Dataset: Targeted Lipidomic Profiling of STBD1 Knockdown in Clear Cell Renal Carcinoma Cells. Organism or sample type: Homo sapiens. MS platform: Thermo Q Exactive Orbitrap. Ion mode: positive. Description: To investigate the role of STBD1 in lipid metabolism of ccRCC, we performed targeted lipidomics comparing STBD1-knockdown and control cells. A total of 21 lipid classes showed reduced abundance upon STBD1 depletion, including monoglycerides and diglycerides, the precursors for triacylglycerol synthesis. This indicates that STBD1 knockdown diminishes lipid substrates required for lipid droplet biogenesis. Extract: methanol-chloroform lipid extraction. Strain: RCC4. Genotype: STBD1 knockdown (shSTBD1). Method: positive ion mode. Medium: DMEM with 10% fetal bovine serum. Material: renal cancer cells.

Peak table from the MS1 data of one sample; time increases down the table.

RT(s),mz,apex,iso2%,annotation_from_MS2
471,718.5381,1.4e6,-,
473,570.5474,9.9e6,9,
473,759.5879,1.9e6,11,
473,764.5440,1.8e6,-,
473,742.5609,1.7e6,-,
473,786.5258,8.2e5,-,
475,708.5385,1.3e6,10,
484,828.5516,2.4e6,-,C46H80NO8P [M+Na]+
486,725.5563,2.2e7,10,
486,862.6248,1.4e7,15,
486,884.6069,4.6e6,17,
486,577.5190,4.6e6,11,C37H69O4+
486,844.6144,2.5e6,18,
486,520.5088,2.4e6,-,
486,764.5218,1.9e6,30,C43H75NO8P+
486,730.5372,1.7e6,-,C40H77NO8P+
486,538.5194,1.0e6,-,Cer 34:1;O2; C34H67NO3 [M+H]+
486,741.5282,9.8e5,13,
486,1587.1760,8.6e5,-,
486,793.5442,8.5e5,-,
486,702.5740,7.9e5,-,
487,703.5746,2.2e8,10,
487,806.5690,2.6e7,-,C46H81NO8P+
487,756.5534,4.3e6,10,
487,764.5583,3.9e6,-,PC O-36:6; C44H78NO7P [M+H]+
487,744.5533,3.0e6,17,C41H78NO8P [M+H]+
487,854.5690,1.2e6,24,C48H82NO8P [M+Na]+
487,780.5533,8.7e5,-,
489,832.5847,1.9e7,16,C48H82NO8P [M+H]+
489,782.5690,7.0e6,-,
489,770.5688,3.2e6,15,C43H80NO8P [M+H]+
489,836.5432,1.9e6,32,PS 40:6; C46H78NO10P [M+H]+
489,740.5233,8.7e5,-,
490,885.5458,8.4e5,-,
492,706.5377,1.1e8,11,C38H77NO8P+
492,909.5456,1.4e6,-,
492,794.5697,8.3e5,-,C45H80NO8P [M+H]+
492,790.5736,8.3e5,-,C46H81NO7P+
493,738.6465,1.0e8,11,
493,627.5345,1.5e7,12,
493,728.5198,7.8e6,-,
493,904.5906,6.1e6,17,
493,887.5644,5.9e6,15,
493,603.5346,5.5e6,11,C39H71O4+
493,737.6403,4.7e6,-,
493,863.5647,1.5e6,-,
493,880.5905,1.4e6,15,PI 36:2; C45H83O13P [M+NH4]+
495,760.6284,1.2e7,9,
495,653.5501,1.5e6,-,C43H73O4+
495,729.5901,1.2e6,-,C41H82N2O6P+
495,369.3513,1.0e6,-,
495,499.5210,9.0e5,-,
499,536.1654,1.6e7,30,
499,584.5613,2.9e6,6,
499,492.4775,1.2e6,-,Cer 32:1;O2; C32H63NO3 [M+H-H2O]+
499,532.4702,1.1e6,-,
499,788.5550,7.9e5,-,
501,732.5537,7.2e7,11,
501,754.5354,1.3e7,11,
501,766.5738,3.8e6,14,PC O-36:5; C44H80NO7P [M+H]+
501,822.5231,1.5e6,14,
501,764.5224,1.4e6,-,C43H75NO8P+
501,770.5099,9.8e5,-,
504,782.5692,1.7e7,-,
504,804.5516,2.6e6,-,
505,792.5895,2.1e6,11,PC O-38:6; C46H82NO7P [M+H]+
505,744.4937,1.1e6,14,
505,586.4385,9.0e5,-,
507,722.5120,9.3e6,11,
507,790.5381,2.6e6,16,
507,577.5191,1.6e6,7,C37H69O4+
509,808.5850,1.9e7,14,
509,830.5672,2.6e6,-,
510,722.5539,1.7e7,12,
510,700.5721,1.3e7,11,HexCer 34:1;O2; C40H77NO8 [M+H]+
510,682.5615,7.2e6,11,
510,520.5091,2.2e6,8,Cer 34:1;O2; C34H67NO3 [M+H-H2O]+
510,1422.1206,2.0e6,45,
510,518.4933,1.4e6,-,
510,538.5198,1.4e6,-,Cer 34:1;O2; C34H67NO3 [M+H]+
510,1454.1043,1.2e6,49,
510,536.5039,1.0e6,-,
510,738.5274,8.0e5,-,
510,558.4859,7.5e5,-,
511,834.6007,5.9e6,14,PC 40:6; C48H84NO8P [M+H]+
511,748.5271,2.0e6,-,
511,1480.1193,1.3e6,47,
511,1427.1384,1.1e6,31,
511,864.6408,9.6e5,-,
513,705.5903,2.4e7,12,C39H82N2O6P+
513,727.5723,5.9e6,11,
513,856.5825,8.7e5,-,
514,758.5694,5.2e7,13,C42H81NO8P+
514,790.5743,1.6e6,-,PC O-38:7; C46H80NO7P [M+H]+
516,780.5513,9.5e6,-,C42H80NO8P [M+Na]+
516,848.5391,1.2e6,14,
516,690.5070,1.1e6,10,
518,724.5275,1.1e6,16,
518,796.5268,7.2e5,23,C42H80KNO8P+
519,540.5351,3.1e7,7,
519,629.5505,1.5e6,10,C41H73O4+
521,740.5227,1.7e6,-,
522,784.5850,3.5e7,13,
522,806.5671,8.3e6,-,
522,605.3157,1.4e6,-,
522,717.5901,8.6e5,-,C40H81N2O6P [M+H]+
522,874.5545,8.6e5,15,
524,716.5229,2.3e6,-,C39H75NO8P+
525,766.5384,4.6e6,-,C43H77NO8P+
527,792.5901,4.5e6,-,PC O-38:6; C46H82NO7P [M+H]+
527,690.5434,2.3e6,-,C38H77NO7P+
527,814.5715,8.9e5,-,
529,720.5538,4.8e6,-,C39H79NO8P+
529,843.5828,1.3e6,-,
529,792.5548,8.6e5,-,C45H79NO8P+
530,791.5708,1.2e6,-,
530,1151.8991,9.3e5,-,
532,1506.2200,7.8e6,41,
532,818.6046,2.1e6,-,PC O-40:7; C48H84NO7P [M+H]+
532,1528.2037,1.9e6,41,
532,753.6702,1.4e6,-,
532,753.5226,9.4e5,-,
532,1505.2159,9.0e5,-,
532,1537.1899,8.6e5,60,
533,753.6133,3.5e8,11,
533,513.5371,7.3e7,7,
533,531.5477,3.9e7,7,
533,775.5949,2.5e7,12,
533,752.6074,2.1e7,-,
533,748.5279,1.6e7,12,
533,1194.8182,9.1e6,31,
533,766.5741,3.2e6,-,PC O-36:5; C44H80NO7P [M+H]+
533,716.5587,1.9e6,-,C40H78NO7P [M+H]+
533,1306.1371,1.6e6,35,
533,1501.1259,1.6e6,-,
533,271.3119,1.5e6,-,
533,495.5265,1.4e6,-,
533,1199.7741,1.1e6,-,
533,770.5105,8.4e5,-,
533,860.6184,8.0e5,-,
535,746.5696,2.5e7,11,C41H80NO8P [M+H]+
535,553.5296,1.6e7,7,
535,1084.0699,7.0e6,26,
535,512.5311,4.6e6,-,
535,530.5415,2.6e6,-,
535,552.5230,1.1e6,-,
535,1499.1764,7.7e5,-,
536,692.5589,9.5e6,10,C38H79NO7P+
536,702.5879,4.5e6,-,
536,774.5435,2.7e6,-,
536,768.5505,2.5e6,11,
536,540.5351,1.6e6,-,
536,714.5414,9.7e5,-,
537,810.6005,9.3e6,15,C46H84NO8P [M+H]+
537,724.5697,3.6e6,10,
537,742.5383,2.9e6,12,
540,832.5829,1.5e6,-,
540,629.5505,7.9e5,-,
542,772.5850,1.3e7,17,C43H82NO8P [M+H]+
542,794.5674,2.3e6,26,C43H82NNaO8P+
544,766.5385,4.6e6,-,
547,736.5699,1.0e6,11,
548,768.5899,6.5e6,-,PC O-36:4; C44H82NO7P [M+H]+
548,711.5667,3.0e6,9,
548,790.5722,1.6e6,-,
550,740.5566,1.7e6,-,
550,816.5879,1.4e6,-,
550,742.5738,1.1e6,-,
551,794.6055,6.1e6,14,C46H84NO7P [M+H]+
551,605.5506,3.0e6,11,C39H73O4+
551,865.5806,7.6e5,13,
553,724.5276,1.5e7,12,
553,718.5747,8.4e6,11,C40H80NO7P [M+H]+
553,746.5103,2.0e6,-,
555,834.6009,6.6e6,-,C48H84NO8P [M+H]+
555,798.6003,2.0e6,16,C45H85NO8P+
555,856.5830,1.4e6,-,
555,820.6215,1.2e6,13,
555,860.6158,9.7e5,-,
556,750.5432,9.2e6,-,
556,772.5270,1.3e6,-,C43H76NNaO7P+
558,730.5387,1.1e6,-,
559,731.6063,3.0e6,10,C41H84N2O6P+
559,858.5982,1.2e6,-,
561,756.5515,7.7e6,-,
561,836.6163,7.2e6,15,
561,744.5901,6.8e6,10,
561,776.5587,1.1e6,-,
561,824.5388,1.0e6,-,
564,734.5696,5.9e7,11,
564,850.5549,1.2e6,-,
564,1516.1303,8.4e5,51,
566,782.5670,1.6e7,-,C42H82NNaO8P+
566,862.6324,6.2e6,18,C50H88NO8P [M+H]+
566,726.5429,3.1e6,13,
566,1494.1481,2.3e6,56,
566,798.5400,9.6e5,27,
566,783.0699,7.3e5,-,
567,752.5587,3.2e6,10,
567,1542.1463,3.1e6,52,
567,700.5280,2.1e6,-,PE O-34:3; C39H74NO7P [M+H]+
567,1162.3555,8.6e5,-,
569,760.5854,5.1e8,12,C42H82NO8P [M+H]+
569,1520.1640,1.8e7,46,
569,610.1843,8.2e6,39,
569,790.5590,3.1e6,-,
570,792.5538,8.2e6,11,
570,760.6426,1.9e6,-,
570,605.5499,1.8e6,-,C39H73O4+
570,706.5739,1.5e6,-,
570,1552.1356,8.5e5,-,
572,1546.1801,7.2e6,48,
572,494.5660,1.0e6,-,
573,786.6008,2.1e8,13,C44H85NO8P+
573,520.5091,1.7e7,8,Cer 34:1;O2; C34H67NO3 [M+H-H2O]+
573,810.6006,1.3e7,-,C46H84NO8P [M+H]+
573,538.5197,1.0e7,7,Cer 34:1;O2; C34H67NO3 [M+H]+
573,538.5922,2.6e6,-,
573,1568.1623,1.8e6,62,
573,560.5013,1.6e6,-,
575,836.6164,6.4e6,-,
575,1572.1960,3.3e6,48,
575,794.6313,2.9e6,-,
576,750.5430,6.9e6,-,
576,770.6059,3.5e6,14,
576,1594.1797,9.5e5,98,
578,808.5827,1.3e7,-,
578,732.5900,2.2e6,-,C41H82NO7P [M+H]+
578,824.5576,8.0e5,20,C44H84KNO8P+
579,612.5925,1.4e6,-,
579,876.5709,8.9e5,17,
582,750.5866,2.3e6,-,
582,728.6038,1.3e6,14,HexCer 36:1;O2; C42H81NO8 [M+H]+
584,726.5431,2.0e6,13,
584,818.6051,9.1e5,-,
586,748.5855,2.3e6,-,C41H82NO8P [M+H]+
586,740.5205,1.4e6,-,C39H76NO8P [M+Na]+
587,718.5386,1.4e7,11,C39H77NO8P+
587,812.6166,8.9e6,15,C46H87NO8P+
587,733.6223,1.5e6,16,C41H85N2O6P [M+H]+
587,577.5186,1.1e6,-,C37H69O4+
587,1466.9097,1.0e6,34,
589,1488.8931,9.1e5,36,
590,663.4541,8.7e7,11,
590,764.5744,5.7e7,15,
590,750.5589,2.7e7,19,
590,768.5538,1.4e7,12,
590,680.4805,1.0e7,12,
590,685.4358,6.4e6,12,
590,708.5148,6.2e6,16,
590,707.4917,5.1e6,-,
590,736.5433,4.9e6,24,
590,722.5283,4.6e6,13,
590,1342.9291,3.4e6,44,
590,694.4961,2.6e6,8,
590,721.5075,1.3e6,-,
590,790.5330,1.2e6,-,
590,607.3910,1.2e6,-,
590,1347.8847,9.2e5,32,
590,400.3974,7.7e5,-,
590,1325.9021,7.5e5,-,
590,701.4099,7.3e5,-,
592,744.5542,3.4e7,12,
592,794.5700,3.2e6,-,C45H81NO8P+
592,603.5342,1.7e6,-,C39H71O4+
592,1488.1013,8.8e5,47,
593,766.5362,2.8e6,-,
593,562.4553,7.5e5,-,
595,1263.8314,8.5e5,-,
596,820.6211,2.2e6,-,PC O-40:6; C48H86NO7P [M+H]+
598,540.5354,6.5e6,9,
598,562.5175,5.3e6,8,
598,718.5746,4.9e6,-,C40H80NO7P [M+H]+
599,740.5567,1.5e6,-,
599,749.5884,9.4e5,-,
599,785.7719,8.9e5,14,
601,568.5667,1.5e7,9,
602,776.5590,7.0e6,-,C45H79NO7P+
602,834.5988,1.6e6,-,
602,798.5412,1.3e6,-,
604,744.5901,8.3e6,-,
604,732.7456,4.3e6,15,
604,796.5829,2.8e6,14,
604,767.5761,8.7e5,-,
606,774.6009,1.3e7,13,
606,838.6325,1.3e6,19,
607,800.6166,6.1e6,14,C45H86NO8P [M+H]+
607,770.6045,2.0e6,-,
607,752.6014,1.2e6,-,
609,822.5984,1.4e6,18,C45H86NNaO8P+
610,720.5905,1.7e7,11,C40H83NO7P+
610,742.5726,3.8e6,-,
613,594.5825,2.1e6,9,
615,746.6063,3.4e7,12,
615,768.5880,7.9e6,-,
618,794.6037,1.9e6,-,
618,818.6040,7.6e5,-,
620,796.6212,3.2e6,-,
620,770.5693,1.8e6,13,
621,772.6216,8.2e6,9,C44H87NO7P+
621,732.5546,1.7e6,-,
621,822.6371,1.6e6,15,C48H88NO7P [M+H]+
623,702.5436,1.3e7,-,
623,562.4552,2.9e6,-,
623,724.5255,1.9e6,-,C39H76NO7P [M+Na]+
623,1123.9030,7.9e5,31,
624,752.5591,1.0e7,13,
624,774.5422,1.6e6,-,C43H78NNaO7P+
626,684.2035,4.3e6,47,
626,778.5748,3.8e6,20,
626,728.5591,2.9e6,-,
629,717.7347,5.4e6,13,
629,864.6480,1.5e6,14,C50H90NO8P [M+H]+
634,762.6010,1.8e7,11,C42H85NO8P+
634,784.5835,4.4e6,-,
634,704.5589,2.4e6,12,
637,754.5748,2.3e6,13,C43H81NO7P+
638,810.5986,1.7e7,13,C44H86NNaO8P+
638,811.6639,1.6e6,16,
638,780.5905,1.3e6,-,
638,1576.2280,1.3e6,54,
638,826.5722,1.0e6,21,C44H86KNO8P+
638,811.1004,9.2e5,-,
640,788.6169,1.2e8,14,C44H86NO8P [M+H]+
640,814.6322,2.2e7,16,C46H88NO8P [M+H]+
640,836.6145,3.0e6,-,C46H88NNaO8P+
640,1598.2095,1.1e6,49,
640,770.5696,8.1e5,-,C43H81NO8P+
641,1310.2081,1.3e6,44,
641,522.5567,8.0e5,-,
641,522.6384,8.0e5,-,
643,522.5975,1.2e8,8,
643,878.5862,2.0e6,-,
643,734.6060,7.9e5,13,C41H84NO7P [M+H]+
646,588.5330,3.1e6,8,
646,548.5404,2.0e6,9,Cer 36:1;O2; C36H71NO3 [M+H-H2O]+
646,566.5511,1.4e6,9,Cer 36:1;O2; C36H71NO3 [M+H]+
649,720.5541,7.8e5,11,C39H79NO8P+
652,778.6169,2.9e6,14,
652,798.6369,1.1e6,12,PC O-38:3; C46H88NO7P [M+H]+
652,804.6326,1.1e6,15,
652,1468.9263,1.1e6,34,
654,754.5747,1.4e6,-,
654,760.6218,1.4e6,6,C43H87NO7P+
654,1490.9085,1.0e6,38,
655,746.5702,2.9e7,12,
655,768.5520,3.9e6,12,
655,772.5853,2.4e6,-,C43H83NO8P+
655,605.5499,1.8e6,8,C39H73O4+
655,840.6485,1.3e6,15,
655,1492.1324,8.3e5,51,
655,1514.1141,7.2e5,51,
657,790.5335,7.8e5,14,
658,830.6487,2.4e6,15,
658,1265.8481,9.6e5,31,
660,640.6246,9.7e5,9,
662,804.6335,8.1e5,-,
665,610.5406,7.1e6,9,
671,590.5491,1.1e6,-,
671,568.5671,7.7e5,-,
673,1156.7706,1.8e6,26,
673,1134.7889,1.4e6,28,
673,802.6328,8.1e5,-,PC 37:1; C45H88NO8P [M+H]+
675,607.6506,1.5e7,10,
675,772.6218,1.5e6,-,PC O-36:2; C44H86NO7P [M+H]+
676,780.6328,1.0e6,-,
676,651.6768,9.9e5,9,
679,806.6070,1.0e6,-,
683,748.6221,4.2e6,12,PC O-34:0; C42H86NO7P [M+H]+
684,596.5984,7.4e6,9,
684,818.6488,1.2e6,14,
688,593.6350,8.1e6,10,
688,651.5539,1.8e6,10,
689,774.6376,7.5e6,11,PC O-36:1; C44H88NO7P [M+H]+
689,994.7172,6.0e6,21,
689,758.2222,3.4e6,58,
689,972.7355,3.1e6,20,
689,796.6197,2.3e6,-,
689,770.6041,1.1e6,-,
691,730.5750,6.2e6,-,
691,752.5571,1.3e6,-,C41H80NNaO7P+
692,968.7015,1.5e6,20,
692,946.7198,9.5e5,19,
694,621.6662,3.6e6,10,
694,622.6139,1.6e6,9,
696,591.4965,7.3e6,8,
697,665.6925,8.1e5,12,
699,813.6850,5.9e6,15,C47H94N2O6P+
699,835.6669,1.8e6,15,
700,617.5120,8.1e6,10,
702,787.6692,1.8e6,12,
702,732.5899,1.8e6,13,
702,667.5276,1.6e6,12,
703,717.7350,2.4e7,14,
703,359.3709,2.3e6,-,
703,816.6484,2.2e6,14,PC 38:1; C46H90NO8P [M+H]+
703,790.6323,1.2e6,12,PC 36:0; C44H88NO8P [M+H]+
705,643.5277,3.4e6,9,
707,842.6642,1.2e6,16,C48H92NO8P [M+H]+
713,642.5802,9.5e5,9,
